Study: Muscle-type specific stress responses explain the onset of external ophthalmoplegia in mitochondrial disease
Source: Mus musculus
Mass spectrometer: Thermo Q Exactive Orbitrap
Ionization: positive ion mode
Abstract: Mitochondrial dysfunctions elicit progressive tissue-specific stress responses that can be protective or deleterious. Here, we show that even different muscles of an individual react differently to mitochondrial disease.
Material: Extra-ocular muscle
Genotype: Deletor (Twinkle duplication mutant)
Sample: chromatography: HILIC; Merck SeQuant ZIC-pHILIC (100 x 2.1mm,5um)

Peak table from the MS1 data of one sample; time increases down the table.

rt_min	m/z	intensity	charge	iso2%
11.46	345.034	1.3e6	-	-
11.46	60.045	1.2e6	-	-
11.46	140.011	1.1e6	-	-
11.46	275.052	1.0e6	-	-
11.46	81.045	5.6e5	-	-
11.46	187.012	2.8e5	-	-
11.46	205.144	2.6e5	-	-
11.46	112.050	2.5e5	-	-
11.46	335.064	2.2e5	-	-
11.46	218.079	2.1e5	-	-
11.46	250.999	2.0e5	-	-
11.46	360.060	2.0e5	-	-
11.46	156.138	1.9e5	-	-
11.46	247.048	1.8e5	-	-
11.46	336.140	1.8e5	-	-
11.46	178.071	1.6e5	-	-
11.46	309.129	1.6e5	-	-
11.46	83.086	1.1e5	-	-
11.46	119.082	1.1e5	-	-
11.48	327.008	4.9e5	-	-
11.48	217.107	3.2e5	-	-
11.48	364.064	2.8e5	-	-
11.48	264.040	2.8e5	-	-
11.48	336.069	2.4e5	-	-
11.48	176.961	1.7e5	-	-
11.48	212.105	1.4e5	-	-
11.50	248.053	1.6e6	-	-
11.50	625.115	7.5e5	1	-
11.50	231.026	6.7e5	-	-
11.50	284.053	4.1e5	-	-
11.50	150.076	2.9e5	-	-
11.50	476.161	1.7e5	-	-
11.50	138.055	1.6e5	-	-
11.50	457.168	1.5e5	-	-
11.50	256.165	1.3e5	-	-
11.50	185.117	9.2e4	-	-
11.52	608.088	1.2e6	1	-
11.52	231.097	1.2e6	-	-
11.52	205.082	8.5e5	-	-
11.52	116.011	4.0e5	-	-
11.52	430.085	2.6e5	-	-
11.52	84.064	2.3e5	-	-
11.52	202.107	2.3e5	-	-
11.52	458.080	1.8e5	-	-
11.52	276.167	1.5e5	-	-
11.52	298.097	1.4e5	-	-
11.52	151.087	1.3e5	-	-
11.52	73.065	1.3e5	-	-
11.52	515.137	1.1e5	-	-
11.52	158.118	9.1e4	-	-
11.54	204.087	4.8e5	-	-
11.54	302.063	3.4e5	-	-
11.54	497.056	2.2e5	-	-
11.54	212.084	2.1e5	-	-
11.54	73.016	9.4e4	-	-
11.56	249.063	4.5e5	-	-
11.56	400.075	3.7e5	-	-
11.56	117.066	3.5e5	-	-
11.56	164.092	3.2e5	-	-
11.56	448.166	2.6e5	-	-
11.56	176.093	2.2e5	-	-
11.56	214.099	2.2e5	-	-
11.56	183.102	1.6e5	-	-
11.56	213.040	1.6e5	-	-
11.56	384.057	1.5e5	-	-
11.56	419.158	1.4e5	-	-
11.56	174.016	1.4e5	-	-
11.56	141.139	1.2e5	-	-
11.56	536.078	1.2e5	-	-
11.56	683.120	1.1e5	-	-
11.56	324.059	1.1e5	-	-
11.56	142.086	9.9e4	-	-
11.56	155.154	9.3e4	-	-
11.57	170.092	2.0e6	1	5
11.57	87.044	1.2e6	-	-
11.57	342.069	5.2e5	-	-
11.57	100.112	3.8e5	-	-
11.57	262.103	2.6e5	-	-
11.57	615.154	1.8e5	-	-
11.57	56.013	1.3e5	-	-
11.57	180.062	1.3e5	-	-
11.59	315.059	2.8e5	-	-
11.59	240.142	1.8e5	-	-
11.59	195.017	1.6e5	-	-
11.59	203.114	1.5e5	-	-
11.59	419.315	1.3e5	-	-
11.59	201.087	1.1e5	-	-
11.61	194.085	2.1e6	-	-
11.61	418.155	6.4e5	-	-
11.61	177.100	5.9e5	-	-
11.61	113.071	4.4e5	-	-
11.61	487.116	4.2e5	1	-
11.61	246.037	3.8e5	-	-
11.61	139.123	3.5e5	-	-
11.61	246.156	2.8e5	-	-
11.61	166.086	2.5e5	-	-
11.61	420.162	1.7e5	-	-
11.61	182.024	1.7e5	-	-
11.61	331.002	1.5e5	-	-
11.61	264.048	9.7e4	-	-
11.63	188.032	8.4e5	-	-
11.63	190.107	8.3e5	-	-
11.63	260.053	7.1e5	1	-
11.63	70.065	6.9e5	-	-
11.63	325.113	4.1e5	-	-
11.63	191.066	2.8e5	-	-
11.63	342.139	2.7e5	-	-
11.63	133.097	2.1e5	-	-
11.63	138.066	2.0e5	-	-
11.63	115.087	1.8e5	-	-
11.63	232.093	1.7e5	-	-
11.63	362.155	1.7e5	-	-
11.63	332.156	1.4e5	-	-
11.63	180.102	1.4e5	-	-
11.63	343.019	1.3e5	-	-
11.63	241.031	1.3e5	-	-
11.63	158.092	1.2e5	-	-
11.63	124.059	1.1e5	-	-
11.63	160.073	1.0e5	-	-
11.63	273.119	9.9e4	-	-
11.63	203.183	9.7e4	-	-
11.63	230.186	9.7e4	-	-
11.65	341.003	2.2e5	-	-
11.65	277.139	2.0e5	-	-
11.65	200.103	1.6e5	-	-
11.65	215.094	1.1e5	-	-
11.67	193.134	1.7e5	-	-
11.67	195.088	1.7e5	-	-
11.67	206.042	1.2e5	-	-
11.67	141.066	1.1e5	-	-
11.67	381.079	1.1e5	-	-
11.67	130.097	9.9e4	-	-
11.69	255.064	2.7e5	-	-
11.69	164.107	2.6e5	-	-
11.69	163.060	1.0e5	-	-
11.71	168.044	1.3e6	-	-
11.71	519.052	1.3e6	1	-
11.71	270.100	3.8e5	-	-
11.71	524.150	3.1e5	1	-
11.71	454.097	1.7e5	-	-
11.71	482.092	1.6e5	-	-
11.71	176.067	1.6e5	-	-
11.71	282.118	1.2e5	-	-
11.71	180.138	1.0e5	-	-
11.71	191.111	9.7e4	-	-
11.73	428.038	9.4e5	-	-
11.73	223.119	4.0e5	-	-
11.73	235.092	3.8e5	-	-
11.73	190.071	2.8e5	-	-
11.73	521.068	2.7e5	-	-
11.73	401.060	1.3e5	-	-
11.73	139.075	9.4e4	-	-
11.73	589.176	9.2e4	-	-
11.75	60.081	7.9e5	-	-
11.75	61.040	5.3e5	-	-
11.75	146.117	4.3e5	-	-
11.75	388.181	3.6e5	-	-
11.75	119.058	1.0e5	-	-
11.75	274.201	9.2e4	-	-
11.77	88.076	1.6e6	-	-
11.77	230.042	2.3e5	-	-
11.77	224.103	2.1e5	-	-
11.77	104.073	1.0e5	-	-
11.79	138.043	6.5e5	-	-
11.79	691.170	5.4e5	1	-
11.79	77.454	3.8e5	-	-
11.79	139.123	3.3e5	-	-
11.79	424.086	3.0e5	-	-
11.79	101.035	2.5e5	-	-
11.79	119.035	2.0e5	-	-
11.79	466.108	1.8e5	-	-
11.79	429.040	1.3e5	-	-
11.79	115.039	1.2e5	-	-
11.79	77.453	1.2e5	-	-
11.79	331.044	1.0e5	-	-
11.79	474.069	8.8e4	-	-
11.79	454.133	8.8e4	-	-
11.81	76.039	1.6e6	-	-
11.81	241.049	8.0e5	-	-
11.81	452.117	3.1e5	-	-
11.81	97.027	2.6e5	-	-
11.81	589.096	1.6e5	-	-
11.81	173.081	1.3e5	-	-
11.81	138.030	1.3e5	-	-
11.81	174.112	1.1e5	-	-
11.81	516.091	9.0e4	-	-
11.81	160.062	8.9e4	-	-
11.83	146.118	1.7e6	-	-
11.83	97.028	1.4e6	1	-
11.83	394.112	1.2e6	1	-
11.83	233.067	7.3e5	1	-
11.83	366.080	4.1e5	-	-
11.83	427.031	3.7e5	-	-
11.83	87.262	2.6e5	-	-
11.83	372.040	2.4e5	-	-
11.83	560.142	2.1e5	-	-
11.83	412.050	1.9e5	-	-
11.83	152.055	1.8e5	-	-
11.83	178.072	1.7e5	-	-
11.83	443.134	1.5e5	-	-
